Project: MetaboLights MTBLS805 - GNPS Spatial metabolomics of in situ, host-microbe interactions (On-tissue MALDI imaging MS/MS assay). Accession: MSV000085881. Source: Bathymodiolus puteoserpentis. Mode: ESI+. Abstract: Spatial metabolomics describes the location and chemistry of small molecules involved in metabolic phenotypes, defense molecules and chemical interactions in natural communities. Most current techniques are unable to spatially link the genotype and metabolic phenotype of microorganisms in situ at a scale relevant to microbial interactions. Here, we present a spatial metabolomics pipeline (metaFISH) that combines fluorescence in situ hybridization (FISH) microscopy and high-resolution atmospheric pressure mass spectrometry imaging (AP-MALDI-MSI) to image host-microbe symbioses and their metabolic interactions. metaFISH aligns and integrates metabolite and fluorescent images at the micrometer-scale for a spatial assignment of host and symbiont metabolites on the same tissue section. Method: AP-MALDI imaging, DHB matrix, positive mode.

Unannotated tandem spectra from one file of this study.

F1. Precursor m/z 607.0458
102.1282 : 316, 154.1465 : 339, 160.8349 : 317, 164.9996 : 315, 170.8039 : 343, 197.9897 : 1333, 198.9976 : 5952, 238.2921 : 621, 240.7970 : 336, 246.0021 : 325, 259.2526 : 323, 278.2650 : 390, 290.8438 : 413, 312.1433 : 358, 335.0130 : 10000, 379.0643 : 338, 427.8325 : 342, 457.4633 : 338, 458.1896 : 365, 470.0206 : 415, 471.0287 : 6694, 491.7804 : 348, 510.7546 : 325, 517.0974 : 341, 525.7615 : 348, 578.6354 : 408, 584.7613 : 325, 607.0447 : 6206

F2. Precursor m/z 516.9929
103.0792 : 561, 104.1076 : 9364, 111.0900 : 520, 121.9956 : 522, 132.9079 : 609, 139.0633 : 559, 146.9820 : 2894, 150.9189 : 534, 167.1322 : 532, 172.9280 : 561, 181.8804 : 606, 201.9574 : 589, 230.9454 : 1055, 242.1982 : 555, 366.9607 : 708, 378.0963 : 699, 411.7881 : 607, 457.2312 : 10000, 458.2344 : 792

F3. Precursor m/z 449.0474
100.8831 : 269, 106.9757 : 225, 106.9963 : 250, 107.9601 : 244, 116.0044 : 262, 126.9150 : 245, 133.8660 : 277, 148.1645 : 251, 159.0055 : 6294, 175.1237 : 251, 176.0082 : 386, 193.1674 : 299, 219.0247 : 244, 295.0209 : 1284, 311.9980 : 359, 312.0235 : 1378, 313.0312 : 5151, 315.0945 : 245, 324.0355 : 268, 343.8290 : 274, 349.8156 : 289, 350.0922 : 260, 387.1474 : 273, 395.1001 : 247, 415.7336 : 280, 433.6671 : 259, 435.3439 : 297, 449.0471 : 10000

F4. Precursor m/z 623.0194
135.0248 : 415, 198.9979 : 405, 214.9715 : 1589, 238.0534 : 446, 238.1693 : 586, 239.2686 : 359, 245.2418 : 342, 247.9490 : 343, 254.8406 : 372, 275.9625 : 381, 298.1672 : 377, 299.8182 : 346, 315.1442 : 367, 321.3608 : 392, 334.3855 : 364, 336.9634 : 339, 345.4081 : 378, 350.9871 : 6597, 351.9904 : 570, 403.9826 : 391, 449.9242 : 381, 487.0029 : 5156, 535.6929 : 456, 543.8571 : 424, 571.4691 : 367, 599.7803 : 408, 601.6760 : 405, 623.0190 : 10000

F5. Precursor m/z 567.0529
118.0321 : 573, 139.8233 : 597, 156.1138 : 514, 159.0056 : 788, 172.9095 : 539, 182.0187 : 588, 185.8738 : 555, 191.1551 : 670, 230.8613 : 562, 232.2462 : 581, 236.2860 : 588, 251.2491 : 544, 256.7383 : 621, 262.0350 : 579, 267.7375 : 622, 287.2581 : 582, 295.0209 : 1241, 306.8593 : 687, 342.7065 : 670, 355.7604 : 582, 418.0124 : 626, 431.0367 : 6348, 470.6749 : 606, 537.9778 : 618, 567.0524 : 10000

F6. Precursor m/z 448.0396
121.0280 : 629, 134.0888 : 602, 154.0071 : 840, 159.0055 : 10000, 159.9346 : 690, 176.0082 : 2781, 179.1432 : 659, 181.9007 : 639, 212.9876 : 685, 218.7865 : 611, 238.1010 : 663, 268.3250 : 747, 272.3127 : 651, 274.8517 : 609, 276.7609 : 626, 288.8162 : 669, 288.9297 : 793, 300.8953 : 623, 307.0785 : 823, 310.6720 : 590, 310.9945 : 723, 313.0313 : 1530, 334.6572 : 691, 365.1075 : 667, 387.2159 : 646, 392.3825 : 764, 426.1062 : 817, 448.0393 : 1176

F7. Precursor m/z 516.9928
102.1160 : 456, 104.1077 : 8018, 106.9017 : 417, 134.8315 : 457, 142.1808 : 442, 142.8124 : 430, 146.9820 : 3063, 151.8214 : 430, 152.0139 : 468, 154.1464 : 483, 185.2398 : 444, 194.0607 : 451, 200.9217 : 428, 218.1433 : 438, 311.2575 : 743, 312.0727 : 428, 322.8353 : 451, 331.0805 : 446, 358.1185 : 458, 358.8422 : 494, 366.9612 : 623, 380.9764 : 2536, 434.9221 : 552, 456.7213 : 472, 457.2315 : 10000, 458.2349 : 2077, 508.3270 : 446, 516.9920 : 2316

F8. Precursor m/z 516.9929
104.1076 : 8720, 104.8624 : 374, 121.9906 : 418, 122.1137 : 379, 146.9821 : 4424, 148.9937 : 411, 170.9808 : 419, 192.9324 : 417, 197.8412 : 378, 212.7757 : 441, 213.8550 : 406, 222.2695 : 395, 230.9456 : 445, 287.8072 : 382, 292.9540 : 396, 298.1625 : 392, 311.2571 : 1985, 329.7008 : 375, 330.7159 : 373, 372.1366 : 384, 373.3838 : 400, 403.9266 : 411, 405.2813 : 393, 445.4125 : 399, 457.2313 : 10000, 458.2345 : 1667, 472.1857 : 385, 482.9291 : 463

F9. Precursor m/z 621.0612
102.1064 : 534, 181.0369 : 526, 181.1298 : 575, 185.1185 : 525, 186.1151 : 615, 198.9978 : 897, 203.8292 : 544, 209.8311 : 566, 238.1889 : 892, 282.8187 : 554, 290.2961 : 527, 309.0331 : 527, 316.9258 : 600, 335.0131 : 1974, 349.0285 : 922, 399.9683 : 558, 405.0947 : 538, 413.7590 : 653, 472.1117 : 530, 485.0446 : 4468, 485.9518 : 567, 487.4161 : 553, 538.5495 : 552, 586.0901 : 591, 596.8488 : 582, 599.2641 : 685, 601.1273 : 654, 621.0604 : 10000

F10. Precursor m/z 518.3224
104.1077 : 8530, 109.8696 : 413, 118.9148 : 365, 139.8813 : 381, 146.9821 : 3184, 184.0734 : 957, 236.7816 : 463, 258.1280 : 413, 274.1915 : 407, 275.8734 : 411, 277.2833 : 512, 322.7197 : 418, 329.3639 : 482, 338.9185 : 434, 348.2242 : 519, 373.6989 : 424, 381.0389 : 453, 383.3439 : 491, 393.3183 : 442, 425.3959 : 463, 440.9013 : 429, 451.1064 : 455, 458.2344 : 545, 459.2474 : 10000, 491.1649 : 453, 502.2820 : 570, 518.3206 : 3259

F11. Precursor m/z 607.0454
128.0270 : 297, 191.8878 : 293, 197.9901 : 1422, 198.9979 : 10000, 210.1063 : 303, 234.0217 : 281, 238.2895 : 405, 270.0621 : 275, 279.9341 : 280, 286.9000 : 346, 293.1070 : 321, 303.3156 : 285, 335.0132 : 8057, 341.7790 : 302, 356.8056 : 316, 403.7319 : 315, 406.0644 : 309, 409.2592 : 356, 410.9622 : 281, 471.0289 : 2627, 473.0231 : 346, 491.2386 : 448, 491.2486 : 319, 492.8286 : 301, 514.3807 : 293, 583.5088 : 331, 597.6815 : 307, 607.0444 : 1367

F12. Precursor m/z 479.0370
102.9120 : 6476, 104.8992 : 7480, 106.1321 : 7651, 114.1230 : 7327, 116.1539 : 7714, 117.9810 : 7426, 129.9569 : 7358, 136.1351 : 7007, 143.8166 : 8285, 153.1678 : 8690, 161.8492 : 7813, 181.0187 : 8245, 224.1762 : 7813, 226.7368 : 7610, 231.0459 : 8434, 232.9960 : 7939, 246.1317 : 7763, 272.0050 : 6962, 314.7660 : 8470, 379.6632 : 8209, 380.1934 : 9586, 479.0371 : 10000

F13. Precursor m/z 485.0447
109.9880 : 665, 116.9338 : 644, 125.8461 : 669, 129.8302 : 674, 149.1812 : 680, 157.1151 : 503, 182.7902 : 637, 188.0304 : 575, 191.9832 : 684, 198.9977 : 1215, 213.0130 : 717, 222.2441 : 579, 226.7369 : 706, 246.2543 : 651, 246.7647 : 627, 248.1036 : 682, 253.2438 : 598, 299.2312 : 692, 301.7412 : 622, 305.1977 : 793, 335.0129 : 4031, 335.2423 : 695, 349.0291 : 5723, 354.6882 : 827, 374.0685 : 764, 423.0629 : 729, 485.0443 : 10000

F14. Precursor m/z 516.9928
104.1077 : 6562, 115.9816 : 552, 129.8871 : 504, 132.9489 : 510, 146.9822 : 2846, 167.0909 : 513, 177.2058 : 516, 200.8634 : 523, 210.9433 : 509, 212.9764 : 638, 271.2229 : 564, 311.2580 : 703, 325.4032 : 520, 340.0468 : 542, 366.9611 : 1168, 380.9767 : 1909, 396.8317 : 513, 410.0482 : 550, 414.7869 : 536, 437.6618 : 519, 442.9294 : 576, 453.2401 : 602, 457.2315 : 10000, 458.2348 : 2398, 474.0737 : 610, 483.0167 : 572, 491.1417 : 566, 516.9913 : 654

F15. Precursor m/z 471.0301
114.0429 : 305, 132.9166 : 280, 133.0860 : 291, 140.1692 : 298, 141.0182 : 311, 145.8586 : 313, 180.8625 : 286, 197.9900 : 381, 198.9977 : 6001, 209.0599 : 321, 219.0929 : 326, 224.1650 : 320, 255.9271 : 374, 261.7194 : 298, 267.8559 : 318, 273.0201 : 302, 334.0054 : 370, 335.0132 : 10000, 356.2813 : 357, 360.0492 : 268, 374.6776 : 317, 380.9415 : 306, 385.9240 : 358, 403.0361 : 300, 404.3989 : 392, 446.2760 : 366, 457.4123 : 356, 471.0289 : 4871

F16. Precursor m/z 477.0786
102.0155 : 4579, 112.0183 : 3912, 143.0586 : 3666, 159.0055 : 5709, 165.7966 : 5417, 172.8644 : 3515, 173.0210 : 10000, 173.0411 : 4526, 175.0834 : 3879, 192.7769 : 3655, 205.2291 : 3861, 209.2503 : 3613, 216.1329 : 3901, 282.9800 : 3932, 327.0467 : 8169, 340.3195 : 4528, 368.3983 : 4404, 392.2193 : 5217, 405.1258 : 4184, 477.0778 : 8803

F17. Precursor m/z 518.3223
104.1077 : 10000, 120.8987 : 462, 126.0523 : 463, 146.9821 : 1927, 156.1373 : 463, 167.0713 : 451, 225.7732 : 500, 256.8394 : 465, 280.8410 : 450, 297.0550 : 445, 299.1196 : 454, 307.0911 : 476, 310.2802 : 458, 313.2731 : 555, 338.1310 : 528, 340.2906 : 451, 357.1489 : 470, 373.7976 : 463, 390.8832 : 508, 405.4592 : 441, 419.7468 : 522, 458.2350 : 939, 459.2471 : 9600, 460.2504 : 869, 473.4549 : 482, 494.0078 : 489, 515.9153 : 515, 518.3205 : 9609

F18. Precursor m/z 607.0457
118.8361 : 378, 125.0075 : 340, 181.8374 : 368, 197.9900 : 1429, 198.9978 : 7930, 199.1144 : 371, 213.2123 : 352, 226.9194 : 344, 238.2987 : 824, 243.9547 : 360, 253.7626 : 349, 295.2710 : 348, 310.3625 : 378, 335.0131 : 10000, 393.1461 : 388, 404.0052 : 381, 471.0290 : 4634, 491.2150 : 586, 510.6969 : 421, 514.7321 : 403, 586.5802 : 464, 592.3359 : 378, 607.0451 : 6562

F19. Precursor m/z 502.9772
104.1076 : 994, 128.8849 : 590, 199.1857 : 646, 215.2014 : 576, 217.9208 : 568, 223.9972 : 585, 230.9454 : 3433, 243.9641 : 648, 245.8299 : 600, 281.1137 : 550, 285.2248 : 605, 311.0579 : 613, 315.7948 : 656, 320.9686 : 542, 326.2440 : 551, 365.1913 : 593, 366.9608 : 10000, 367.9643 : 861, 376.8943 : 587, 385.3273 : 556, 427.1126 : 698, 429.7903 : 577, 438.7160 : 579, 443.2522 : 894, 478.5309 : 604, 491.1830 : 687, 499.4763 : 563, 502.9763 : 5059

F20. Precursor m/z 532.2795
104.1076 : 2220, 110.9936 : 227, 110.9981 : 227, 119.1528 : 255, 124.9794 : 223, 158.1826 : 330, 179.1055 : 267, 179.1627 : 277, 179.8193 : 257, 180.8401 : 267, 192.0189 : 224, 201.0707 : 244, 224.1160 : 221, 224.7541 : 281, 248.1106 : 228, 261.1458 : 283, 263.7276 : 240, 292.1542 : 248, 293.0089 : 290, 307.0432 : 232, 415.0216 : 273, 438.7072 : 273, 446.0382 : 234, 449.7408 : 256, 473.2054 : 1672, 476.2156 : 282, 506.5906 : 255, 532.2789 : 10000

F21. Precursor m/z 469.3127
105.9726 : 467, 130.8991 : 456, 145.8676 : 446, 178.9546 : 499, 196.9821 : 2079, 197.9901 : 1471, 253.7162 : 487, 255.0879 : 441, 283.9247 : 484, 290.2129 : 444, 293.0800 : 431, 297.8781 : 459, 316.0822 : 449, 329.2386 : 455, 341.1920 : 464, 350.1607 : 449, 374.1096 : 501, 375.1967 : 455, 380.9726 : 462, 381.2712 : 563, 410.7105 : 478, 418.9085 : 438, 420.4435 : 535, 437.8934 : 472, 454.4089 : 472, 460.1588 : 450, 460.7943 : 493, 469.3126 : 10000

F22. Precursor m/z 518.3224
103.0298 : 607, 104.0034 : 624, 104.1077 : 7451, 136.0369 : 578, 155.1436 : 640, 173.0880 : 600, 182.1436 : 604, 195.0563 : 594, 224.1823 : 635, 230.2934 : 586, 231.9515 : 578, 243.3083 : 590, 258.9861 : 614, 290.3541 : 646, 293.0186 : 581, 300.2266 : 671, 300.9908 : 567, 312.1945 : 703, 316.1656 : 648, 319.2030 : 575, 321.9321 : 664, 348.7803 : 626, 393.2686 : 765, 431.9335 : 684, 458.2345 : 2910, 459.2468 : 8081, 472.7170 : 629, 518.3201 : 10000

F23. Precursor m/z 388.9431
124.0034 : 1374, 125.0218 : 1309, 146.8233 : 1488, 147.8498 : 1449, 149.8070 : 1342, 177.8129 : 1396, 188.1812 : 1281, 201.9237 : 1416, 202.9980 : 1260, 230.1723 : 1497, 233.1899 : 1405, 239.0096 : 3190, 240.7387 : 1611, 244.0004 : 1332, 249.0694 : 1336, 251.9193 : 6073, 252.9274 : 10000, 255.2454 : 1494, 266.7608 : 1735, 273.8116 : 1864, 279.9370 : 1445, 292.7667 : 1481, 311.2473 : 1378, 324.9241 : 1504, 332.8409 : 1649, 344.9904 : 1489, 358.2085 : 1454, 388.9428 : 9902

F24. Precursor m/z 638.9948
126.1035 : 505, 136.0143 : 521, 147.0415 : 518, 164.8596 : 522, 173.1196 : 563, 184.0783 : 547, 219.8915 : 547, 230.9454 : 1003, 238.0706 : 925, 265.0781 : 507, 270.0311 : 503, 317.9109 : 618, 366.9607 : 9600, 372.2803 : 531, 385.2217 : 517, 419.1069 : 497, 442.2581 : 558, 444.0235 : 578, 446.5132 : 510, 469.7513 : 651, 480.7202 : 521, 502.0217 : 977, 502.9762 : 7070, 524.9399 : 573, 549.6049 : 577, 605.1858 : 535, 627.5447 : 883, 638.9926 : 10000

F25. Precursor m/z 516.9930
104.1077 : 6703, 111.9606 : 385, 116.1422 : 337, 134.8719 : 347, 136.0014 : 418, 146.9821 : 2416, 149.9989 : 355, 163.0524 : 337, 186.1793 : 365, 209.1050 : 346, 244.9609 : 422, 289.1492 : 343, 311.2574 : 448, 322.3682 : 322, 351.4175 : 428, 366.9611 : 366, 380.9766 : 539, 420.5008 : 385, 439.4428 : 374, 457.2315 : 10000, 458.2348 : 2021, 473.9237 : 445, 512.1131 : 488, 516.9921 : 747

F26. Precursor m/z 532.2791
104.1077 : 6680, 118.0452 : 429, 124.1627 : 424, 134.0805 : 426, 155.0917 : 422, 162.9558 : 852, 178.9919 : 523, 196.9037 : 443, 221.9686 : 460, 272.2610 : 425, 279.0798 : 477, 315.2292 : 433, 319.8979 : 453, 355.8669 : 438, 361.9641 : 451, 369.3918 : 515, 372.6767 : 432, 376.3871 : 443, 380.4628 : 498, 396.9355 : 455, 467.8755 : 480, 470.2490 : 494, 473.2051 : 4917, 474.8298 : 474, 491.2534 : 494, 517.1321 : 479, 519.3648 : 515, 532.2786 : 10000

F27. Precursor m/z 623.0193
114.0495 : 563, 132.9376 : 510, 187.0011 : 565, 214.9716 : 1163, 238.1692 : 728, 247.9328 : 543, 285.0002 : 514, 289.6812 : 511, 302.8318 : 616, 350.9870 : 6953, 361.9669 : 522, 410.3182 : 602, 410.8952 : 528, 422.7031 : 537, 437.5019 : 537, 448.0230 : 541, 456.5412 : 564, 458.9825 : 602, 465.8843 : 585, 475.4083 : 513, 487.0028 : 8413, 493.6030 : 562, 493.6725 : 673, 496.8604 : 544, 527.0544 : 572, 536.1874 : 538, 572.6584 : 563, 623.0185 : 10000

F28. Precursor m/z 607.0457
102.0712 : 464, 118.0238 : 445, 126.9886 : 419, 134.0165 : 445, 135.9435 : 420, 136.9236 : 456, 154.8122 : 421, 171.9769 : 524, 190.1227 : 429, 191.0759 : 415, 197.9899 : 887, 198.9977 : 7656, 238.2925 : 511, 238.2959 : 459, 264.1409 : 499, 264.8366 : 466, 266.8230 : 461, 269.1423 : 479, 274.2072 : 525, 301.7070 : 454, 308.8710 : 443, 335.0132 : 10000, 336.0168 : 625, 354.2424 : 461, 356.2157 : 535, 358.9202 : 435, 471.0288 : 4724, 472.0321 : 560

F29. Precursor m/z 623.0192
105.0716 : 595, 120.9010 : 611, 125.9315 : 604, 150.0989 : 682, 152.8414 : 703, 206.1672 : 619, 214.9715 : 3765, 238.1749 : 1041, 238.1778 : 865, 257.1469 : 858, 257.1732 : 603, 281.9449 : 610, 288.2354 : 612, 296.6782 : 634, 344.0642 : 608, 350.9872 : 10000, 358.7022 : 617, 369.2646 : 668, 373.8611 : 622, 449.2431 : 670, 487.0031 : 5317, 516.9208 : 724, 526.8997 : 677, 533.8489 : 622, 552.1874 : 673, 558.1560 : 715, 560.6613 : 693, 623.0180 : 3928

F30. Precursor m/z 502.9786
102.1131 : 414, 107.0421 : 405, 113.0771 : 439, 114.1015 : 381, 123.0624 : 403, 125.8637 : 404, 141.9757 : 405, 182.8256 : 454, 191.9905 : 397, 208.1887 : 428, 213.2122 : 451, 230.9454 : 4392, 237.1379 : 453, 237.1418 : 480, 278.9471 : 390, 302.0136 : 426, 366.0061 : 476, 366.9608 : 10000, 367.0096 : 561, 398.9054 : 390, 447.0915 : 551, 466.2228 : 445, 468.4195 : 470, 502.9762 : 7363
